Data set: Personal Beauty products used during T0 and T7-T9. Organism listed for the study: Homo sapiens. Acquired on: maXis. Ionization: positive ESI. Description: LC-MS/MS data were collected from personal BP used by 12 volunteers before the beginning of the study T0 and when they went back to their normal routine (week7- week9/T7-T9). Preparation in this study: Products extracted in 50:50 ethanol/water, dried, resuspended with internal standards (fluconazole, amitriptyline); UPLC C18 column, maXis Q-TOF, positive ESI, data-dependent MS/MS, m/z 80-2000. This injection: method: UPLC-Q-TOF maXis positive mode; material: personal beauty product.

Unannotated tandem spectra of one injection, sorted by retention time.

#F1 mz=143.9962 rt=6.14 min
88.0234 | 58
100.0324 | 45
104.0465 | 48
104.9651 | 46
114.9564 | 61
120.0417 | 62
122.0177 | 42
123.8328 | 21
125.9872 | 100

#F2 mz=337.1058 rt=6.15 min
80.9510 | 25
173.0429 | 18
193.0047 | 12
236.0042 | 21
243.0436 | 21
245.0280 | 18
273.0001 | 20
279.0242 | 15
281.1102 | 33
285.0805 | 33
288.1533 | 21
307.1728 | 18
319.1901 | 12
335.2891 | 15
337.1082 | 100

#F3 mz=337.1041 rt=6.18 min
149.0618 | 64
161.0079 | 90
208.0232 | 73
223.1467 | 23
231.0494 | 61
240.9715 | 66
250.8975 | 43
258.8635 | 50
259.1322 | 24
259.2794 | 20
261.1105 | 51
281.0468 | 46
303.2967 | 17
335.1035 | 30
337.1035 | 100

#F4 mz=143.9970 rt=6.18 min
82.0206 | 91
84.9541 | 53
91.0307 | 100
100.0324 | 84
100.0960 | 28
111.0386 | 78
121.9617 | 48
122.0232 | 69
125.9857 | 67
126.0036 | 75
131.9592 | 78
132.9590 | 47
139.1570 | 23
143.9941 | 58

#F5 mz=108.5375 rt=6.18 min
77.9968 | 65
81.0530 | 52
86.0072 | 80
86.9998 | 67
90.9493 | 52
97.0271 | 100
98.0126 | 58

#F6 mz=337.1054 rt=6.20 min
109.0657 | 100
126.1353 | 82
146.8396 | 7
167.0264 | 29
168.0376 | 54
177.0062 | 85
195.1344 | 58
213.0015 | 63
243.0404 | 40
247.9118 | 56
269.9408 | 36
272.1270 | 40
273.0493 | 44
294.8806 | 45
321.2462 | 43
327.1883 | 57

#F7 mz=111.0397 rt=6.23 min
79.0166 | 100
87.0002 | 80
97.0271 | 84
108.0094 | 79

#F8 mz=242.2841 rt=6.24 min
97.1008 | 10
119.9960 | 7
133.0691 | 10
156.1365 | 10
158.9686 | 10
159.9628 | 5
185.0812 | 6
198.0864 | 12
200.1960 | 9
207.1410 | 7
235.0462 | 7
240.0158 | 9
242.2867 | 100

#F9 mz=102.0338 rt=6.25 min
79.0149 | 35
88.0233 | 100
90.9264 | 16
97.0260 | 33

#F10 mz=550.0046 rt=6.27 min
216.0004 | 41
239.0036 | 28
270.0518 | 29
315.9592 | 32
356.9109 | 32
395.4757 | 33
409.1522 | 34
411.9395 | 28
451.4960 | 38
472.0038 | 32
475.0060 | 28
491.1591 | 35
514.0343 | 29
519.0129 | 100
526.5038 | 33
526.9874 | 34
527.4963 | 47
528.0049 | 38
528.9745 | 39
531.5106 | 45
537.9833 | 33
539.0120 | 38

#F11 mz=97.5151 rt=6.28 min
86.5021 | 100
87.0047 | 100

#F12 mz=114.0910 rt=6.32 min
82.5363 | 18
114.0903 | 100

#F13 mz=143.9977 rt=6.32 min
84.9614 | 51
100.0940 | 15
104.0303 | 67
120.9823 | 58
121.9661 | 100
123.0244 | 49
125.9864 | 48
141.0204 | 56

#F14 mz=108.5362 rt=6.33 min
77.9985 | 70
86.0072 | 79
87.0074 | 83
95.0109 | 64
98.0185 | 100

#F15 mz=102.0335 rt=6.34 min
79.0174 | 29
88.0239 | 67
88.0938 | 20
97.0296 | 100
100.0343 | 44

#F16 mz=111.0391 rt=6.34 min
88.0211 | 100
91.0287 | 66
96.0091 | 49
97.0270 | 69
99.0122 | 81
100.0084 | 57
106.0350 | 56
109.0365 | 49
111.0406 | 48

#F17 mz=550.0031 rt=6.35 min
95.0089 | 31
116.9514 | 23
129.1018 | 35
217.1119 | 23
299.9440 | 23
311.1188 | 26
324.9731 | 26
337.0931 | 26
367.1459 | 21
401.8262 | 21
412.6900 | 41
433.9120 | 25
439.1704 | 22
454.9237 | 23
495.1894 | 26
510.5100 | 22
518.9922 | 32
526.9918 | 100
528.4850 | 28
528.9832 | 26
531.5010 | 25
536.5084 | 34

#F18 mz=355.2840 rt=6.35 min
115.0757 | 68
125.0324 | 51
161.1339 | 75
218.0415 | 69
248.8891 | 72
277.1046 | 80
286.9698 | 45
295.1979 | 69
296.0114 | 100
312.0276 | 23
313.2051 | 71
313.2931 | 68
313.3353 | 94
329.0786 | 38
331.2061 | 71
331.3038 | 52
346.9052 | 100

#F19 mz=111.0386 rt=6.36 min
78.0020 | 41
87.0038 | 53
88.0241 | 55
89.0124 | 62
96.0075 | 71
97.0250 | 100
98.0204 | 49
98.8528 | 9
99.0129 | 57
100.0343 | 37
111.0364 | 53

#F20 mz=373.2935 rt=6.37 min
97.1054 | 51
99.0802 | 51
109.1009 | 65
113.0967 | 33
127.1083 | 46
151.1075 | 34
166.8696 | 28
192.0750 | 38
217.0563 | 39
240.2682 | 28
245.2318 | 44
260.0224 | 34
299.2627 | 30
300.9433 | 35
315.1926 | 43
325.8087 | 41
329.1904 | 40
333.2825 | 34
339.2940 | 27
353.2674 | 36
355.2910 | 100
357.2901 | 50

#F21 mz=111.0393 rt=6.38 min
79.0148 | 31
87.0047 | 34
88.0227 | 31
94.8733 | 7
96.0085 | 20
97.0264 | 28
97.9909 | 18
98.0184 | 34
98.0322 | 37
98.0499 | 20
99.0145 | 100
99.0624 | 12
100.0323 | 34
100.0482 | 18
100.0701 | 23
100.0880 | 15
100.1059 | 14
106.0125 | 24
108.0114 | 22

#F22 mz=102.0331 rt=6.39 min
79.0159 | 40
81.0547 | 20
88.0235 | 100
91.0230 | 15
97.0309 | 46
100.0303 | 40

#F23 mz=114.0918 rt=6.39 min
93.9962 | 15
114.0923 | 100

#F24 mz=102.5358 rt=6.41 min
79.0155 | 30
79.0325 | 7
84.9558 | 7
88.0234 | 100
89.0911 | 8
90.9130 | 5
91.0268 | 14
97.0278 | 27
100.0323 | 25
100.1039 | 5

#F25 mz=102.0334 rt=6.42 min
79.0162 | 60
84.9576 | 19
88.0248 | 100
89.0274 | 24
89.9093 | 3
91.0287 | 30
97.0270 | 43

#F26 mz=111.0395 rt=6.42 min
87.0019 | 40
88.0237 | 56
91.0280 | 39
91.1064 | 12
97.0113 | 48
97.0279 | 39
99.0136 | 100
100.9770 | 30
109.0199 | 43

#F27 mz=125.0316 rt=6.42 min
90.0186 | 57
111.0322 | 69
113.0311 | 61
113.0502 | 100

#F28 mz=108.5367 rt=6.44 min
89.5063 | 40
97.5093 | 60
98.5123 | 100
104.1214 | 49
105.7138 | 5

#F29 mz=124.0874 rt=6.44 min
82.0259 | 100
88.0210 | 77
90.9717 | 94
91.0267 | 82
91.1083 | 30
100.0322 | 76
109.0347 | 93
124.0837 | 70

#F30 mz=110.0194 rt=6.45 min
87.0057 | 100
88.0193 | 94
96.0076 | 42
99.0070 | 46
99.9449 | 31

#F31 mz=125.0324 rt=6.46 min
106.9172 | 48
125.0303 | 100

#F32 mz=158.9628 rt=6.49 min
97.9695 | 56
107.0468 | 26
115.9647 | 47
135.9442 | 100
141.9564 | 44
143.0938 | 42
158.9662 | 36

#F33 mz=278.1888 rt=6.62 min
97.0622 | 19
97.9554 | 5
117.0740 | 35
143.0341 | 60
149.0261 | 100
157.0244 | 19
159.0086 | 34
192.0887 | 32
194.1773 | 5
200.0327 | 27
205.0801 | 65
213.0071 | 31
213.9249 | 26
231.1217 | 36
233.1389 | 35
234.1568 | 32
238.1466 | 44
239.0002 | 44
245.1491 | 50
256.1643 | 58
261.0620 | 54
273.9630 | 50

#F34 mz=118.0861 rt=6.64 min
95.0322 | 12
118.0860 | 100

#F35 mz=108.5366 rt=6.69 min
79.0166 | 33
89.5082 | 33
98.0145 | 26
98.5127 | 100

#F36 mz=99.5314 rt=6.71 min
88.0211 | 78
97.0329 | 36
98.0047 | 100

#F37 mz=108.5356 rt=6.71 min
87.0038 | 25
88.5086 | 30
89.5045 | 32
90.0753 | 5
96.0095 | 19
97.5153 | 26
98.5120 | 100
100.4284 | 19

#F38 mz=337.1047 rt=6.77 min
90.9755 | 25
97.0309 | 4
151.0903 | 6
152.0130 | 28
190.0250 | 22
211.1080 | 3
235.9581 | 22
242.8542 | 18
253.1695 | 6
258.8664 | 22
259.0999 | 14
288.6864 | 25
297.1068 | 24
320.3878 | 14
322.6799 | 10
331.1011 | 17
335.1904 | 26
337.1037 | 100

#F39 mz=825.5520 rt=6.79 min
225.8749 | 45
317.8875 | 32
330.0059 | 41
349.2454 | 42
377.0855 | 41
383.2679 | 33
386.8647 | 33
415.8581 | 30
439.0244 | 57
449.0319 | 34
501.3440 | 38
508.2492 | 34
525.1265 | 41
539.8332 | 35
553.7274 | 33
554.0877 | 37
571.0715 | 37
605.8326 | 35
635.8028 | 32
805.7003 | 34
823.1683 | 32
825.5538 | 100

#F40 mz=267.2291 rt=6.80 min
82.9449 | 16
97.1034 | 12
176.1212 | 6
178.1081 | 19
221.9158 | 12
228.2355 | 23
231.0885 | 18
245.9809 | 12
267.2320 | 100

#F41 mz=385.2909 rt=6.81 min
97.0995 | 7
140.0668 | 12
175.0859 | 9
186.9003 | 5
201.0180 | 6
217.1031 | 7
219.0495 | 7
269.2421 | 8
286.1789 | 6
324.3176 | 8
325.1631 | 5
343.1387 | 5
345.1856 | 5
347.2089 | 5
347.2941 | 7
351.6981 | 5
352.1866 | 8
361.7039 | 6
363.1969 | 7
383.2953 | 5
383.6808 | 5
385.2943 | 100

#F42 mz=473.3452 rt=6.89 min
168.0374 | 13
188.9824 | 15
199.0470 | 10
235.9643 | 13
250.9224 | 13
258.2590 | 12
259.0263 | 13
282.2910 | 11
285.9367 | 10
319.1791 | 12
378.0899 | 11
385.2788 | 11
413.2555 | 14
427.6937 | 10
442.2335 | 12
453.1698 | 10
453.3772 | 13
454.3937 | 9
470.3808 | 10
470.5015 | 10
471.3724 | 10
473.3434 | 100

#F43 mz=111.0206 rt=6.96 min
87.0020 | 36
88.0238 | 84
96.0212 | 92
98.0086 | 87
99.0121 | 100
108.1148 | 38

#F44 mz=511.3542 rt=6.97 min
200.9505 | 5
210.9926 | 4
242.0032 | 4
246.1931 | 5
267.1718 | 100
268.1737 | 40
269.1814 | 10
270.0158 | 5
270.3132 | 6
276.2813 | 4
285.1836 | 35
286.1862 | 9
300.3161 | 7
309.1548 | 4
309.2737 | 4
341.3037 | 5
348.8668 | 5
356.7080 | 4
358.1249 | 7
363.8964 | 4
433.2250 | 5
494.1329 | 7

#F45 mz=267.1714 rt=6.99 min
85.0971 | 63
97.0996 | 65
111.1159 | 95
125.1304 | 71
131.0860 | 76
156.1017 | 78
181.1911 | 100
226.0844 | 89
251.1967 | 52
263.9838 | 68

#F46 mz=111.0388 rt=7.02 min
79.0149 | 73
81.9414 | 80
81.9900 | 62
87.0035 | 70
96.0134 | 88
97.0094 | 97
97.0290 | 66
97.1309 | 53
99.0150 | 89
107.0097 | 100
107.0261 | 72
108.0177 | 88

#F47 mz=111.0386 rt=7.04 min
82.9956 | 42
87.0019 | 59
88.0237 | 100
99.0144 | 34
100.1218 | 15
101.0988 | 38

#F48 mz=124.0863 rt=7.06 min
84.9650 | 34
91.0267 | 53
92.0825 | 7
107.0610 | 30
124.0890 | 100

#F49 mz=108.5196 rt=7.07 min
87.0075 | 75
92.1168 | 100
98.0184 | 65

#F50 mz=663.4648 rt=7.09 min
174.1271 | 18
262.9962 | 11
298.9237 | 17
306.8905 | 10
314.8680 | 16
323.0587 | 11
355.1927 | 14
365.1299 | 16
365.1717 | 11
394.0655 | 13
427.3158 | 19
427.3569 | 13
429.3360 | 16
437.8426 | 10
453.9364 | 11
469.0239 | 11
498.9881 | 12
538.6980 | 12
548.1983 | 10
562.2510 | 12
659.4996 | 18
663.4662 | 100

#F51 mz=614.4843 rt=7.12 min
107.9701 | 23
159.0187 | 48
168.0325 | 24
177.1120 | 29
247.1986 | 34
282.9029 | 44
307.2250 | 26
313.1948 | 29
314.9634 | 43
337.1043 | 37
358.9832 | 38
387.2406 | 33
389.0500 | 27
415.2561 | 27
416.2582 | 29
428.2979 | 34
506.2618 | 36
569.2066 | 31
571.4902 | 35
579.2404 | 27
597.4602 | 25
614.4793 | 100

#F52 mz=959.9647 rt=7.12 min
109.0325 | 36
220.9338 | 33
249.1120 | 31
306.1631 | 51
313.2089 | 32
387.3110 | 33
425.1161 | 35
427.1968 | 33
427.2988 | 100
429.2949 | 30
443.2713 | 36
485.2599 | 41
511.1626 | 30
518.1711 | 34
552.3770 | 49
557.2515 | 33
655.1013 | 31
683.0632 | 47
793.9788 | 33
881.1588 | 36
957.3221 | 31
957.5867 | 40

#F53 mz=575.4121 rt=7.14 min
241.1350 | 6
308.2327 | 13
315.0833 | 8
378.0476 | 8
404.9846 | 13
433.0967 | 14
466.7706 | 6
489.3278 | 6
527.7131 | 6
528.9834 | 14
531.5195 | 12
532.0742 | 10
533.7493 | 11
541.0075 | 12
571.6755 | 6
573.6640 | 4
573.8069 | 7
575.4156 | 100

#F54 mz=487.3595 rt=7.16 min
158.9660 | 7
167.1033 | 6
215.8220 | 7
229.0621 | 9
276.1060 | 7
288.9229 | 6
292.8424 | 6
326.0921 | 5
327.1664 | 6
338.1926 | 18
342.8625 | 8
366.0876 | 6
369.7903 | 10
386.9234 | 7
421.1818 | 5
425.8498 | 6
428.3107 | 6
434.0569 | 5
442.8148 | 7
447.2141 | 6
451.3139 | 6
487.3604 | 100

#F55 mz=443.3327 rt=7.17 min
113.8442 | 5
151.0122 | 5
159.0086 | 6
186.9981 | 4
198.8648 | 4
199.0947 | 4
227.1645 | 5
243.9336 | 4
264.9728 | 5
273.0786 | 4
277.0913 | 4
288.7743 | 4
295.1944 | 4
308.3722 | 4
338.3022 | 7
377.2747 | 4
385.0721 | 5
409.2080 | 4
426.1616 | 3
436.8238 | 6
441.3018 | 7
443.3348 | 100

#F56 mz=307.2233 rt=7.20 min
141.1644 | 70
159.9727 | 20
192.0446 | 92
207.1236 | 41
228.8576 | 95
282.9829 | 53
291.2627 | 72
295.2525 | 100
297.0898 | 88

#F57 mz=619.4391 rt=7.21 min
90.0658 | 18
107.9722 | 16
159.8093 | 21
168.0041 | 10
247.9305 | 10
274.9380 | 15
302.0135 | 11
307.2284 | 14
311.2662 | 14
337.1042 | 12
338.1050 | 10
353.0753 | 13
373.9769 | 10
391.8389 | 14
391.9767 | 10
419.2300 | 12
435.2715 | 11
479.9144 | 16
557.0917 | 12
599.2016 | 11
616.5027 | 10
619.4420 | 100

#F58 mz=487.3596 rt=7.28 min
82.0259 | 6
210.1444 | 10
227.9412 | 7
239.1079 | 9
256.8840 | 7
263.0348 | 7
272.8488 | 6
281.7502 | 6
299.1561 | 8
305.2627 | 9
328.8839 | 8
378.8906 | 10
388.8067 | 6
417.7739 | 6
422.8358 | 7
423.0688 | 7
427.2910 | 5
430.1147 | 8
435.7525 | 8
461.8058 | 8
473.1443 | 16
487.3609 | 100

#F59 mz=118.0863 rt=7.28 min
101.0209 | 12
118.0865 | 100

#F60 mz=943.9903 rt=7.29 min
140.0682 | 29
161.0179 | 36
359.9479 | 45
366.9897 | 29
378.8635 | 27
403.9729 | 33
425.7145 | 34
469.3897 | 32
479.9534 | 30
487.6580 | 30
505.8053 | 53
529.7791 | 25
555.8488 | 30
650.7120 | 38
676.7750 | 30
737.9072 | 28
780.2635 | 22
801.0745 | 29
897.1931 | 35
941.6215 | 30
941.6642 | 37
943.9880 | 100

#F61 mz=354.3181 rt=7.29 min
75.0267 | 43
85.0475 | 64
90.9775 | 55
97.0466 | 65
109.1009 | 55
113.0988 | 66
158.9008 | 61
158.9635 | 71
191.9069 | 69
195.2037 | 64
246.2554 | 64
259.0072 | 43
267.0544 | 58
273.2167 | 45
299.0873 | 35
313.2860 | 43
314.8503 | 72
315.1537 | 51
331.3014 | 35
332.3131 | 47
333.3115 | 100
335.2924 | 56

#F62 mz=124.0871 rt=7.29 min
100.0286 | 37
124.0860 | 100

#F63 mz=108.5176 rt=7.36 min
87.0002 | 36
87.0966 | 11
97.5114 | 100
98.5139 | 93
